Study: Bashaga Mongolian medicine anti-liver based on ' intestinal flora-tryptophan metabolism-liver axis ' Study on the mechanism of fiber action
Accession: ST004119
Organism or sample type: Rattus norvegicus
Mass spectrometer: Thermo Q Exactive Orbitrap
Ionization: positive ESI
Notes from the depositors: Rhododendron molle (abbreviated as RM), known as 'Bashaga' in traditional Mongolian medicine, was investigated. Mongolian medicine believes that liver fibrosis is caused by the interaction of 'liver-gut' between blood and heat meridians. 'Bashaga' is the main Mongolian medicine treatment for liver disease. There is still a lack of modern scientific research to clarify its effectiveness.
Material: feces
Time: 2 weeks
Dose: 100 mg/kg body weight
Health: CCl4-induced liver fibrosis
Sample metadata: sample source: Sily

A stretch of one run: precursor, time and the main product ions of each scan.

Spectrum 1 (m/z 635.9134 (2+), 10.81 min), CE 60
strong (>30%): 89.0603 91.0548 133.0862 1033.6659 1085.6129
medium (5-30%): 103.0548 105.0703 107.0495 119.0858 121.0648 147.0803 177.1123 243.1210 283.1747 289.2517 333.2780 407.2007 451.2296 495.2558 539.2818 701.3925 745.4121 789.4449 790.4462 833.4683 834.4686 877.4881 901.5796 921.5211 945.6078 989.6288 990.6428 1034.6571 1077.6837 1086.6088 1121.7113

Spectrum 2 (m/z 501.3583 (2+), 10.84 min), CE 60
strong (>30%): 71.0863 89.0603 91.0548 121.0650 133.0859
medium (5-30%): 73.0291 85.1018 87.0446 92.3044 93.0704 95.0497 103.0545 105.0449 105.0702 147.0806 165.0909 177.1121
weak (<5%): 71.5485 77.0392 79.0550 90.0636 107.0495 117.0702 119.0857 122.0679 131.0708 140.0352 148.4508 149.0958 154.8213 163.3843 209.1193 289.2515 333.2803 554.1237 602.6359

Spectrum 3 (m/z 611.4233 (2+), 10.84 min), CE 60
strong (>30%): 89.0603 91.0548 121.0650 133.0859
medium (5-30%): 85.1018 87.0447 92.3019 92.3081 93.0704 95.0497 103.0546 105.0700 117.0701 131.0700 165.0914 177.1119 289.2517 333.2776
weak (<5%): 102.4905 102.9660 107.0494 119.0861 129.7868 147.0804 149.0957 175.0960 187.7832 203.7916 204.1824 1045.6306

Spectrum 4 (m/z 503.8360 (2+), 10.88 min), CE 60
strong (>30%): 71.0862 89.0604 821.4494 822.4491
medium (5-30%): 85.1018 91.0548 92.3047 121.0649 133.0857 155.0677 451.2292 569.3132 613.3401 769.5038 813.5303 857.5533 989.6338
weak (<5%): 80.0903 81.0703 91.2724 105.0703 127.0364 145.1018 199.0959 211.4850 273.7249 400.7239 407.2035 454.7038 495.2554 507.2828 519.3275 525.2863 629.6816 657.3686 659.0135

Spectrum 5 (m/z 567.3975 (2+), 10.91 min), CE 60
strong (>30%): 87.0447 89.0603 91.0548 121.0651 133.0861
medium (5-30%): 85.1017 92.3063 93.0704 95.0496 103.0546 105.0703 119.0859 131.0704 147.0803 165.0911 289.2521 333.2769
weak (<5%): 79.0548 81.0707 95.0858 105.0451 117.0912 121.1014 135.0810 145.0771 145.1011 153.3797 177.1123 407.6029 516.6081 520.9340 645.6570 750.7089

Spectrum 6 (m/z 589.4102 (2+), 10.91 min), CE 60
strong (>30%): 87.0445 89.0603 91.0548 121.0649 133.0861
medium (5-30%): 85.1017 92.3062 93.0703 95.0497 103.0546 105.0702 107.0496 119.0858 131.0705 147.0805 165.0911 177.1128 289.2509 333.2781
weak (<5%): 90.0634 92.3010 105.0460 117.0704 119.0497 135.0797 149.0952 180.1672 190.7142 250.9054 264.3252 361.1134 510.5057 573.8227 610.5621 662.5315 710.0299

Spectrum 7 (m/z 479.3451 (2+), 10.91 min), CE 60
strong (>30%): 71.0863 85.1019 89.0603 91.0548 95.0496 121.0650 133.0861
medium (5-30%): 73.0292 87.0445 92.3040 93.0705 103.0548 105.0452 165.0917 177.1120
weak (<5%): 80.0554 102.0683 105.0709 107.0496 113.1337 119.0858 122.0684 135.0801 147.0804 149.0960 209.1173 243.4282 289.2527 355.8556 384.2784 423.2733 442.5343 447.3482 520.2393 661.0538 838.7966

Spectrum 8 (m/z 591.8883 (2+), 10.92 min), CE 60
strong (>30%): 85.1018 89.0603 91.0549 92.3037 133.0862 745.4148 945.6024 989.6282 997.5596
medium (5-30%): 87.0446 95.0493 105.0698 107.0495 117.0695 121.0649 134.0447 135.0813 177.1115 243.1224 289.2516 407.2036 419.1163 451.2296 495.2582 496.3321 539.2794 657.3645 701.3914 789.4423 813.5309 833.4683 901.5904 989.8353 998.5493 1033.6661 1136.8441

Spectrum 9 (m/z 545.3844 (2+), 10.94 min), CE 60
strong (>30%): 87.0446 89.0603 91.0549 121.0651 133.0861
medium (5-30%): 85.1020 92.3031 93.0704 95.0497 103.0546 105.0701 131.0704 147.0807 165.0909 177.1122 289.2526 333.2781
weak (<5%): 77.0392 79.0549 92.3083 102.4464 105.0450 107.0493 107.0860 117.0698 119.0494 119.0860 122.0680 135.0806 145.1008 149.0967 155.1083 326.5034 552.8727 790.5099 888.0090

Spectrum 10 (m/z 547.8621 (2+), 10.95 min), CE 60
strong (>30%): 89.0603 133.0858 909.5017 910.5038
medium (5-30%): 85.1017 91.0549 93.0705 95.0498 105.0698 111.0419 121.0648 177.1122 363.1779 407.2036 451.2307 495.2592 569.3175 613.3401 657.3636 701.3918 745.4258 813.5248 857.5623 858.5593 901.5850 945.6133 1077.6938
weak (<5%): 87.0447 91.5043 101.0567 107.0494 111.9774 147.0808 626.2819 814.5330 845.6564

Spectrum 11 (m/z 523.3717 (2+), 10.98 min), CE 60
strong (>30%): 89.0603 91.0548 121.0649 133.0861
medium (5-30%): 73.0292 85.1018 87.0446 92.3026 93.0704 95.0496 103.0547 105.0452 147.0803 165.0912 177.1119 289.2539
weak (<5%): 73.1076 77.0390 79.4652 97.6303 102.0678 107.0496 117.0703 119.0858 119.2834 139.6051 163.5627 299.4574 386.4824 758.9832

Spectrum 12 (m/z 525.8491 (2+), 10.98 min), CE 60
strong (>30%): 89.0603 865.4752
medium (5-30%): 85.1020 91.0548 92.3005 92.3067 95.0500 121.0651 133.0860 177.1120 451.2330 495.2569 569.3101 613.3399 657.3605 701.3937 813.5201 857.5612 858.5538 866.4779 901.5869 1033.6621
weak (<5%): 75.5314 77.1376 78.6750 96.1647 103.6313 117.0703 189.8784 215.9904 268.6609 271.2739 289.2503 732.2382 760.4719 769.5115

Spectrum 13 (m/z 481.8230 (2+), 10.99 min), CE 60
strong (>30%): 71.0863 777.4246 778.4268
medium (5-30%): 85.1017 89.0603 91.0546 92.3027 133.0858 525.2875 769.5050 813.5305 945.6069 946.6144
weak (<5%): 89.4100 105.0698 113.5480 117.0708 123.7526 138.1818 158.5994 175.3003 469.3972 495.2523 569.3138

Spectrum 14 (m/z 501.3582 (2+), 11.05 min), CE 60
strong (>30%): 71.0862 85.1019 89.0602 91.0547 95.0495 121.0651 133.0861
medium (5-30%): 73.0293 87.0447 92.3050 93.0704 103.0546 165.0911 177.1120
weak (<5%): 73.0657 77.0392 105.0706 107.0494 117.0710 117.0911 119.0495 119.0859 122.0684 130.2318 135.0801 147.0805 209.1172 233.4696 289.2516 319.5460 442.5598 443.3564 484.5072 524.1763 583.0241 670.6544

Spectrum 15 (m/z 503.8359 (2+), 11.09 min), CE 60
strong (>30%): 71.0863 85.1017 89.0604 91.0549 821.4474 822.4560
medium (5-30%): 73.0656 87.0445 92.3017 92.3081 93.0704 121.0653 133.0861 451.2285 495.2527 525.2896 569.3105 613.3353 657.3627 769.5069 813.5302 857.5532 989.6290
weak (<5%): 74.7386 79.0550 83.0110 105.0706 111.0421 142.4111 177.1130 287.1453 351.7560 443.2033 479.2462 797.5838 901.5848

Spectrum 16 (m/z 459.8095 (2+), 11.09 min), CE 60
strong (>30%): 69.0706 165.0910 733.3969
medium (5-30%): 67.0550 71.0862 79.0549 81.0706 83.0862 85.1018 89.0601 91.0547 92.3047 93.0703 95.0861 105.0699 107.0858 109.1013 119.0856 121.1014 122.0725 135.0804 137.0961 149.0960 163.1117 166.0943 177.0910 191.1064 203.1066 205.1221 734.3948 901.5817 902.5822
weak (<5%): 97.1016 131.0851 413.3405 441.3365

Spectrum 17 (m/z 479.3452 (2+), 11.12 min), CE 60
strong (>30%): 71.0863 85.1017 89.0603 91.0547 93.0704 95.0498 121.0650 133.0859
medium (5-30%): 73.0292 73.0657 87.0447 92.3026 103.0545 105.0454 105.0703 119.0857 165.0909 177.1118
weak (<5%): 79.0549 79.4656 80.0551 81.0338 95.2490 122.0686 135.0802 147.0801 160.0710 177.8288 209.1174 380.2398 420.9202 495.1673 555.3125 585.3867 768.8146 901.4365

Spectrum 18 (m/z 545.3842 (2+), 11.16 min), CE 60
strong (>30%): 89.0603 91.0549 121.0650 133.0858
medium (5-30%): 85.1017 87.0448 92.3015 92.3078 93.0705 95.0494 103.0545 105.0700 135.0805 147.0802 165.0907 177.1120 289.2522 545.3818
weak (<5%): 85.0970 102.0681 104.5162 105.0452 107.0494 117.0700 141.3959 164.5748 165.4865 173.5554 248.8114 250.4228 333.2778 472.3979 520.8588 521.0110 820.4111 844.1469

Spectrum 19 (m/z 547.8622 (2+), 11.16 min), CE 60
strong (>30%): 89.0602 91.0547 121.0651 133.0858 909.5031 910.5029
medium (5-30%): 79.0550 85.1018 87.0447 92.3071 93.0705 95.0496 105.0702 107.0496 107.0856 119.0857 135.0809 147.0804 149.0956 177.1121 407.2036 451.2297 495.2556 539.2834 569.3100 613.3378 657.3659 701.3960 745.4194 813.5232 857.5532 901.5814 902.5745 945.6077 1077.6764
weak (<5%): 596.0943

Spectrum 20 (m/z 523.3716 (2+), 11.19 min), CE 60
strong (>30%): 89.0603 91.0547 92.3057 121.0654 133.0860
medium (5-30%): 73.0291 80.0551 85.1018 87.0445 93.0704 95.0495 103.0545 105.0451 107.0493 119.0859 149.0961 165.0905 177.1125 289.2523 816.7104
weak (<5%): 105.0701 164.5159 192.1462 203.6893 287.9268 375.0396 401.9642 904.8828

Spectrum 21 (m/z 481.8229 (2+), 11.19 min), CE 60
strong (>30%): 71.0862 89.0605 777.4217 778.4300 945.6052
medium (5-30%): 85.1018 91.0547 92.3058 93.0704 111.0420 121.0651 124.9607 127.0367 525.2885 569.3169 619.4490 769.5018 816.5704 946.6122
weak (<5%): 70.5182 117.4583 120.5401 129.2477 162.5044 166.2539 171.5120 211.3493 258.9940 289.2527 333.6634

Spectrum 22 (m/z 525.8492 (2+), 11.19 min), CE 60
strong (>30%): 85.1018 89.0603 91.0548 121.0649 865.4768 866.4745
medium (5-30%): 85.6838 87.0451 92.3012 92.3070 93.0706 95.0496 95.2106 105.0704 107.0503 133.0861 135.0797 147.0806 155.0691 177.1116 211.1117 289.2516 398.4361 409.1154 445.5750 495.2569 569.3127 613.3369 640.2311 657.3632 701.3893 813.5340 857.5510 901.5842 1033.6648 1034.6536

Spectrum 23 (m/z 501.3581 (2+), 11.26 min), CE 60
strong (>30%): 71.0863 89.0603 91.0549 92.3026 93.0703 95.0496 121.0650 133.0862
medium (5-30%): 73.0292 85.1018 87.0448 103.0546 107.0499 119.0859 135.0804 165.0913 209.1169 209.1462 392.9450 521.0615 553.8903 902.8200
weak (<5%): 77.0391 89.2485 92.5313 98.4085 124.0368 147.0795 152.2329 181.4313 190.8520 554.2598

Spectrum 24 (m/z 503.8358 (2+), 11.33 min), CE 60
strong (>30%): 71.0863 89.0602 92.3052 121.0651 613.3328 821.4487 822.4486
medium (5-30%): 83.5672 85.1017 87.0446 91.0548 93.0706 95.0497 107.0494 120.3466 133.0860 147.0806 177.1111 451.2289 495.2573 525.2913 569.3137 570.3168 657.3644 769.5067 813.5292 857.5577 989.6310 990.6328
weak (<5%): 75.6195 99.8104 287.1450 359.6870

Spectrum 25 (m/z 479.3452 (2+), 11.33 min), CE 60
strong (>30%): 71.0863 89.0603 91.0548 93.0703 121.0650 133.0859
medium (5-30%): 73.0291 85.1017 87.0447 92.3041 95.0496 103.0548 107.0494 135.0802 147.0802 165.0906 177.1116
weak (<5%): 79.0550 90.0632 101.9534 105.0451 105.0703 119.0491 119.0861 122.0684 131.0701 134.5194 154.7225 156.5780 209.1169 289.2527 333.2788 474.2871 479.3484 543.6709 871.3548

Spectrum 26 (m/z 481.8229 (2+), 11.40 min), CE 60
strong (>30%): 71.0862 85.1018 89.0603 777.4235 778.4261 945.6119
medium (5-30%): 73.0292 75.5341 87.0450 91.0548 92.3015 92.3065 93.0703 95.0497 119.0855 121.0648 125.3714 133.0863 147.0802 149.5720 177.1110 229.1054 329.2437 363.9375 377.9960 451.2312 521.0144 525.2866 569.3151 613.3435 769.5050 813.5286 946.6116
weak (<5%): 73.2096 92.4857 101.5050

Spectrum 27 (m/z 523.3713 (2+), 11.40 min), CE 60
strong (>30%): 89.0603 91.0547 121.0650 133.0859
medium (5-30%): 73.0292 79.0549 80.0550 85.1018 87.0448 92.3046 93.0704 95.0496 103.0547 105.0452 105.0702 107.0493 119.0856 135.0805 147.0801 149.0959 165.0909 177.1123
weak (<5%): 73.0655 89.4942 92.0584 102.0675 117.0701 119.0488 121.1009 127.4908 133.0650 163.1119 191.3146 209.1176 333.2774 840.1104

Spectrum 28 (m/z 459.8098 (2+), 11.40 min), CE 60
strong (>30%): 71.0863 733.3965 901.5817
medium (5-30%): 67.0550 79.0549 81.0705 85.1017 89.0602 91.0548 92.3045 93.0705 95.0499 105.0702 109.1016 119.0860 121.0649 133.0862 165.0910 481.2598 525.2894 569.3147 734.4014 769.5071 813.5308 902.5868
weak (<5%): 69.0706 77.4294 101.6888 107.0859 111.0420 117.0702 126.4432 135.0807 137.0961 143.6949 754.5936

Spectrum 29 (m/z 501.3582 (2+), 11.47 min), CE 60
strong (>30%): 89.0603 91.0548 95.0495 121.0650 133.0860
medium (5-30%): 71.0863 73.0291 80.0548 85.1016 87.0446 92.3031 93.0704 103.0546 107.0494 119.0855 135.0806 147.0804 149.0960 165.0910 177.1127 333.2784
weak (<5%): 73.7048 79.0549 89.7006 92.9269 102.0682 105.0453 105.0701 107.0857 108.8425 119.0495 122.0680 163.2967 817.1696 935.0468

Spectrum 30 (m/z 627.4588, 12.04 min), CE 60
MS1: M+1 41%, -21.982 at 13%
strong (>30%): 627.4570
medium (5-30%): 55.0553 67.0550 70.0653 199.0417

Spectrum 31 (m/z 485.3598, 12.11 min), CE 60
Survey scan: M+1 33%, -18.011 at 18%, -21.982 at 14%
strong (>30%): 485.3598
medium (5-30%): 59.0501 81.0703 87.0446 146.0959 158.0945 212.0928 219.1125 220.2061 250.3039

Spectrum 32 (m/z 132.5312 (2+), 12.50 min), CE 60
strong (>30%): 89.0025 98.0077 100.5104 117.9597
medium (5-30%): 59.9311 88.0048 88.5069 89.5039 90.0010 97.0101 97.5120 98.5086 99.0061 107.0128 109.5156 112.0181 115.9643 118.9676 119.9573 135.9701 140.9756
weak (<5%): 73.0292 76.9337 79.9968 86.9416 92.3037 99.5127 100.0141 100.9568 101.0117 101.5091 105.0707 106.0151 116.9723 120.9651 158.9857

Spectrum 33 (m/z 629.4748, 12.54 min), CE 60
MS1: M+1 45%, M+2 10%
strong (>30%): 629.4767
medium (5-30%): 71.0862 252.0900 350.2434 497.9194

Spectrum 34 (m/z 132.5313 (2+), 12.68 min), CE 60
strong (>30%): 89.0025 98.0077 100.5104 117.9598
medium (5-30%): 59.9311 88.0048 88.5071 89.5037 90.0012 97.0100 97.5123 98.5085 99.0062 107.0128 109.5156 112.0181 115.9643 118.9677 119.9573 135.9701
weak (<5%): 57.9356 73.0290 76.9335 79.9973 86.9418 99.5126 100.0140 100.9571 101.0115 101.5092 108.5179 116.9720 118.9601 119.9666 140.9757 158.9860

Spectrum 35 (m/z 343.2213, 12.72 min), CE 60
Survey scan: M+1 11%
strong (>30%): 81.0705 92.3019 92.3067 343.2188
medium (5-30%): 53.4010 54.2637 58.8686 62.6661 143.2599 208.8722

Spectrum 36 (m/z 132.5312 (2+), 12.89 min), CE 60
strong (>30%): 89.0025 98.0077 100.5104 117.9597
medium (5-30%): 59.9311 88.0048 88.5074 89.5034 90.0012 97.0101 97.5122 98.5087 99.0063 107.0128 109.5157 115.9643 118.9677 135.9700
weak (<5%): 57.9355 73.0292 76.9337 79.9972 91.5051 99.5127 100.0147 100.9572 101.0122 101.5094 105.0703 108.5175 112.0182 116.9735 118.9602 119.9568 140.9757 158.9864
